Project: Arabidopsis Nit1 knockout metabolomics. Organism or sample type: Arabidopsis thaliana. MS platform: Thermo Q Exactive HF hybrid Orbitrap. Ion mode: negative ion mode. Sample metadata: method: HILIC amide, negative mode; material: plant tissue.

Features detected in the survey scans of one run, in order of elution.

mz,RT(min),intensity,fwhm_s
239.077,4.64,2.4e6,5
91.002,4.64,1.8e6,3
325.114,4.64,1.7e6,8
132.867,4.64,1.4e6,18
117.018,4.64,1.1e6,12
291.072,4.64,1.0e6,18
134.864,4.64,8.7e5,22
136.862,4.64,3.9e5,23
253.036,4.64,3.3e5,6
122.975,4.65,3.9e6,8
89.023,4.65,1.2e6,12
321.064,4.65,5.6e5,4
130.050,4.65,3.8e5,3
359.099,4.65,3.5e5,5
181.017,4.65,3.4e5,5
255.054,4.65,3.2e5,2
100.932,4.66,7.3e5,10
67.018,4.67,4.3e5,6
83.013,4.68,3.8e6,5
208.985,4.68,3.5e6,7
385.151,4.68,2.3e6,5
101.023,4.68,2.3e6,4
391.033,4.68,2.0e6,3
124.987,4.68,1.4e6,6
115.002,4.68,1.4e6,2
73.028,4.68,1.2e6,7
287.005,4.68,1.1e6,5
230.997,4.68,7.7e5,6
63.503,4.68,7.5e5,9
127.003,4.68,6.4e5,6
163.006,4.68,5.6e5,3
400.945,4.68,5.0e5,5
418.136,4.68,4.2e5,7
174.015,4.68,4.1e5,4
194.045,4.68,4.0e5,3
373.022,4.68,3.9e5,2
68.997,4.68,3.8e5,5
170.993,4.68,3.4e5,4
228.980,4.68,3.3e5,6
315.003,4.68,3.2e5,8
383.047,4.68,4.5e6,5
147.029,4.68,2.6e6,6
87.007,4.68,1.2e6,7
275.041,4.68,9.9e5,5
390.037,4.68,6.4e5,2
86.756,4.68,5.9e5,5
189.003,4.68,4.2e5,3
154.014,4.68,4.0e5,3
63.505,4.68,3.8e5,8
130.997,4.68,3.2e5,6
88.987,4.69,4.2e5,7
166.995,4.69,3.4e5,6
100.003,4.70,1.7e6,7
213.078,4.70,4.0e5,3
430.121,4.71,1.0e6,5
322.078,4.71,6.2e5,6
245.007,4.71,5.0e5,5
155.034,4.71,4.5e5,4
115.069,4.72,1.1e6,4
521.204,4.72,5.2e5,4
122.024,4.72,4.5e5,5
284.078,4.72,3.9e5,4
83.013,4.73,2.6e6,4
122.975,4.73,1.7e6,2
130.050,4.73,1.5e6,6
330.083,4.73,8.4e5,5
237.040,4.74,4.1e6,3
414.104,4.74,9.7e5,4
281.088,4.74,8.8e5,6
347.098,4.74,3.9e5,5
259.119,4.74,3.8e5,4
88.039,4.74,3.8e5,5
369.119,4.74,3.5e5,4
345.119,4.74,4.9e5,8
396.094,4.74,3.3e5,3
458.153,4.74,3.3e5,3
399.094,4.74,3.2e5,3
305.088,4.74,3.2e5,5
222.077,4.76,1.6e6,7
147.065,4.77,1.9e6,2
243.062,4.78,1.9e6,5
100.003,4.78,1.7e6,3
312.095,4.78,1.2e6,5
197.056,4.78,1.0e6,4
175.060,4.78,6.2e5,13
306.058,4.78,4.1e5,4
164.001,4.78,4.0e5,5
119.027,4.78,3.5e5,7
356.030,4.78,3.3e5,4
71.013,4.79,2.8e6,6
625.215,4.79,8.9e5,4
289.068,4.79,7.9e5,5
371.065,4.79,4.9e5,8
194.996,4.79,4.7e5,4
91.002,4.80,2.0e6,8
100.003,4.80,1.3e6,2
173.003,4.80,5.5e5,8
339.093,4.81,1.7e6,6
179.038,4.81,1.5e6,10
304.068,4.81,1.4e6,14
325.078,4.81,4.8e5,5
208.061,4.81,3.3e5,5
642.205,4.81,3.2e5,6
147.065,4.82,3.4e6,5
145.013,4.82,2.7e6,7
133.050,4.82,1.1e6,3
379.125,4.82,4.5e5,6
327.130,4.82,3.7e5,5
179.055,4.82,6.5e5,8
331.104,4.82,4.3e5,8
149.045,4.83,3.4e5,7
444.137,4.86,1.7e6,3
174.016,4.86,5.1e5,7
173.017,4.86,4.1e5,9
173.050,4.86,4.0e5,3
170.993,4.86,3.6e5,6
385.151,4.86,2.3e6,4
112.985,4.86,4.3e5,4
71.013,4.87,2.7e6,2
89.023,4.87,9.8e5,4
263.041,4.87,6.3e5,6
154.998,4.87,4.5e5,7
173.000,4.87,4.0e5,8
433.208,4.88,5.0e5,8
228.083,4.88,4.1e5,7
449.203,4.88,3.5e5,9
211.093,4.88,3.0e5,8
145.013,4.89,2.3e6,9
311.135,4.89,2.3e6,6
335.135,4.89,4.0e5,4
147.065,4.90,3.1e6,4
195.106,4.90,9.8e5,10
133.050,4.90,9.8e5,5
321.083,4.90,8.6e5,7
161.081,4.90,4.2e5,9
552.181,4.91,4.5e5,5
91.002,4.92,2.0e6,9
100.003,4.93,1.2e6,4
292.031,4.93,9.0e5,12
352.104,4.93,5.7e5,7
158.045,4.93,3.1e5,5
577.157,4.93,3.4e6,4
71.013,4.93,3.3e6,6
429.068,4.93,3.0e6,4
115.002,4.93,2.9e6,4
640.153,4.93,4.6e5,4
383.110,4.93,3.4e5,9
469.081,4.95,6.0e5,3
71.013,4.96,2.9e6,3
163.024,4.96,5.7e5,28
351.981,4.96,4.4e5,3
117.018,4.97,3.9e6,4
89.023,4.97,3.7e6,4
416.106,4.97,2.5e6,3
161.008,4.97,1.5e6,4
324.945,4.97,1.3e6,3
430.121,4.97,1.0e6,2
165.076,4.97,6.5e5,5
381.031,4.97,5.9e5,4
372.007,4.97,5.4e5,3
379.016,4.97,4.0e5,2
395.193,4.97,3.6e5,3
581.189,4.97,3.5e5,4
103.002,4.98,3.4e6,4
341.996,4.98,1.5e6,4
162.967,4.98,4.6e5,5
88.499,4.98,4.0e5,4
454.049,4.98,3.8e5,3
117.978,4.98,3.8e5,4
323.986,4.98,3.7e5,4
337.104,4.98,3.5e5,8
335.986,4.99,4.5e6,3
89.023,4.99,2.1e6,3
291.072,5.00,1.4e6,5
195.106,5.00,7.7e5,5
173.045,5.00,6.7e5,12
309.119,5.00,4.1e5,5
611.199,5.00,3.9e5,3
103.002,5.01,2.9e6,4
625.215,5.01,9.8e5,3
224.023,5.02,1.2e6,10
117.018,5.02,1.1e6,7
119.027,5.02,5.9e5,2
100.932,5.02,4.5e5,6
96.959,5.02,4.1e5,2
121.028,5.05,2.2e6,5
551.178,5.05,2.5e6,3
71.013,5.05,1.8e6,2
147.065,5.05,1.0e6,13
242.015,5.05,9.5e5,11
72.992,5.05,7.2e5,3
355.104,5.05,6.9e5,4
175.060,5.05,5.7e5,10
614.174,5.05,4.7e5,3
457.208,5.05,3.5e5,4
367.063,5.05,3.4e5,2
411.203,5.06,3.9e5,3
416.160,5.08,4.0e5,4
399.170,5.09,4.5e6,5
103.002,5.09,4.3e6,5
